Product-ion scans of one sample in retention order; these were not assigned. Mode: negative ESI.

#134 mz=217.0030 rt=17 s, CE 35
59.014: 100; 116.928: 10; 174.992: 6; 61.988: 5; 78.959: 2

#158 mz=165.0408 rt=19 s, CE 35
149.009: 100; 74.991: 86; 93.001: 50; 91.022: 28; 121.029: 17; 165.040: 11; 92.027: 9; 59.967: 6; 93.034: 6; 73.011: 4; 59.014: 4; 41.998: 4; 67.030: 3; 44.998: 3; 95.888: 3; 89.918: 3; 101.042: 3; 52.026: 2

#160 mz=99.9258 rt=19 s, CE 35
59.014: 100; 99.926: 2

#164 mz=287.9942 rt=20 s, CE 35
59.014: 100; 143.952: 4; 203.973: 4; 227.973: 2

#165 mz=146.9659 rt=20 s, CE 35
61.988: 100

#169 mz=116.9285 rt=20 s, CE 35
99.926: 100; 116.928: 54

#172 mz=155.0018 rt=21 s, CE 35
59.014: 100

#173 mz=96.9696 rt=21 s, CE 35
78.959: 100; 96.969: 6; 79.957: 3

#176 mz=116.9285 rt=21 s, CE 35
100.926: 100; 59.014: 5

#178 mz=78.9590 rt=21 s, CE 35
78.959: 100; 62.964: 5; 63.962: 4; 68.463: 4; 42.990: 3; 61.498: 3; 59.092: 3; 44.611: 3; 40.633: 3; 66.608: 3; 47.364: 3

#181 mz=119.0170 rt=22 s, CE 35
59.014: 100

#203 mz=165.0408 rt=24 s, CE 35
149.009: 100; 74.991: 96; 93.001: 58; 91.022: 29; 121.029: 21; 165.041: 11; 92.026: 11; 93.034: 6; 41.998: 5; 65.998: 4; 59.967: 3; 40.021: 3; 73.011: 3; 147.063: 3; 148.852: 3; 42.927: 3; 66.975: 3; 124.908: 3

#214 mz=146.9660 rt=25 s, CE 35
61.988: 100

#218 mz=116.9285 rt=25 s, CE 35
99.926: 100; 116.928: 53

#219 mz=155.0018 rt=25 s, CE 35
59.014: 100

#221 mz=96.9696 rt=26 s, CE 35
78.959: 100; 96.969: 7; 79.957: 3

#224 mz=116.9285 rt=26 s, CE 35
100.926: 100; 59.014: 6

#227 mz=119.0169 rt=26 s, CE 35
59.014: 100

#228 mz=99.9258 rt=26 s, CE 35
59.014: 100

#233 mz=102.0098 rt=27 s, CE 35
41.998: 100; 59.014: 6

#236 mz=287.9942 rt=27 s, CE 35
59.014: 100; 143.952: 4; 203.973: 4; 227.973: 2

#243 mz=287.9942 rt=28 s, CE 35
59.014: 100; 60.017: 14; 144.952: 2

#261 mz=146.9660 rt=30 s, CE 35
61.988: 100

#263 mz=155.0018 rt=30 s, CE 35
59.014: 100

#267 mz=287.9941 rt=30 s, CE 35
59.014: 100; 61.018: 8; 61.988: 8; 60.017: 7

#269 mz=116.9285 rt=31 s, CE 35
99.926: 100; 116.928: 55

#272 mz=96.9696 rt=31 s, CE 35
78.959: 100; 96.969: 6; 79.957: 4

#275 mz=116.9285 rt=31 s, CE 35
100.926: 100; 59.014: 6

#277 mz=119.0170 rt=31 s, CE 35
59.014: 100

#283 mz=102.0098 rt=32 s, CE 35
41.998: 100; 59.014: 6

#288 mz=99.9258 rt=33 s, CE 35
59.014: 100; 99.926: 2

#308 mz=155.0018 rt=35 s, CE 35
59.014: 100

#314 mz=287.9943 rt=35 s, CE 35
59.014: 100; 143.952: 4; 203.973: 4; 227.973: 2

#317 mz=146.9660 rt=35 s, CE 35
61.988: 100

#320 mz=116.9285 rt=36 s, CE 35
99.926: 100; 116.928: 55

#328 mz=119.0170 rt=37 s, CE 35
59.014: 100

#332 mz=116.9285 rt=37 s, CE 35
100.926: 100; 59.014: 6

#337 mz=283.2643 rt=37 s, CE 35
283.264: 100; 59.014: 1

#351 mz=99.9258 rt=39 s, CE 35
59.014: 100

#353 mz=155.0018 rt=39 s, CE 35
59.014: 100

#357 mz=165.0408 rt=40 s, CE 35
74.990: 100; 149.009: 92; 93.001: 49; 91.022: 28; 121.029: 19; 92.027: 12; 165.040: 12; 93.034: 7; 59.967: 5; 41.998: 4; 65.998: 3; 73.011: 3; 47.970: 3

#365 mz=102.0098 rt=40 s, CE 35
41.998: 100; 59.014: 7

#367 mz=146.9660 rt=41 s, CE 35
61.988: 100

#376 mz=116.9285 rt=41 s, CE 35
99.926: 100; 116.928: 56

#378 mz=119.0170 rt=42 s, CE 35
59.014: 100

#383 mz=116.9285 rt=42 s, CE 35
100.926: 100; 59.014: 7

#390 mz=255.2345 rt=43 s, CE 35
116.928: 100; 99.926: 26; 59.014: 18; 238.950: 16; 90.024: 11; 185.864: 10; 60.015: 9

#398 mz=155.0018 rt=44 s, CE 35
59.014: 100

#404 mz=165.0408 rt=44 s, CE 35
149.009: 100; 74.990: 92; 93.001: 67; 91.022: 31; 121.029: 19; 92.027: 13; 165.041: 11; 93.034: 7; 41.998: 6; 59.967: 6; 65.998: 4; 132.934: 3; 79.017: 3; 73.011: 3; 115.879: 3; 61.988: 3; 99.125: 2

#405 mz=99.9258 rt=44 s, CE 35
59.014: 100

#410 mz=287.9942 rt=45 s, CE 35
59.014: 100; 143.952: 4; 203.973: 4; 227.973: 2

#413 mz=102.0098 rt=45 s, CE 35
41.998: 100; 59.014: 6

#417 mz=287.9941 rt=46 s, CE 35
59.014: 100; 60.017: 13; 204.973: 2; 144.952: 2

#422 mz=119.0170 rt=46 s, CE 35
59.014: 100

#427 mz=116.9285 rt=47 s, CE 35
99.926: 100; 116.928: 55

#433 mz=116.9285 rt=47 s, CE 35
100.926: 100; 59.014: 5

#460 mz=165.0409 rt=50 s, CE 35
74.991: 100; 149.009: 93; 93.001: 54; 91.022: 28; 121.029: 20; 92.027: 13; 165.040: 9; 93.034: 9; 41.998: 4; 59.967: 4; 73.011: 4; 59.013: 3; 76.897: 2; 44.910: 2; 42.984: 2

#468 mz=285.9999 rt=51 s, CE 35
59.014: 100; 141.957: 4; 201.978: 3; 116.928: 2; 158.939: 2; 142.944: 2; 100.933: 2; 225.978: 2

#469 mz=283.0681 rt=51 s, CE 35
80.965: 100

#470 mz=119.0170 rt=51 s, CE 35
59.014: 100

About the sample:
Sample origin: Homo sapiens
Mass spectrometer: Thermo Orbitrap Fusion Lumos Tribrid
Preparation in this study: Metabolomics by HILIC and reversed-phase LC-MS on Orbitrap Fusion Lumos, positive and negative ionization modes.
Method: HILIC negative mode
Treatment: untreated control
Material: CAR-T cells
Health: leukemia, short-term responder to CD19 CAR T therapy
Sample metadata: outcome: Short term responders
Dataset: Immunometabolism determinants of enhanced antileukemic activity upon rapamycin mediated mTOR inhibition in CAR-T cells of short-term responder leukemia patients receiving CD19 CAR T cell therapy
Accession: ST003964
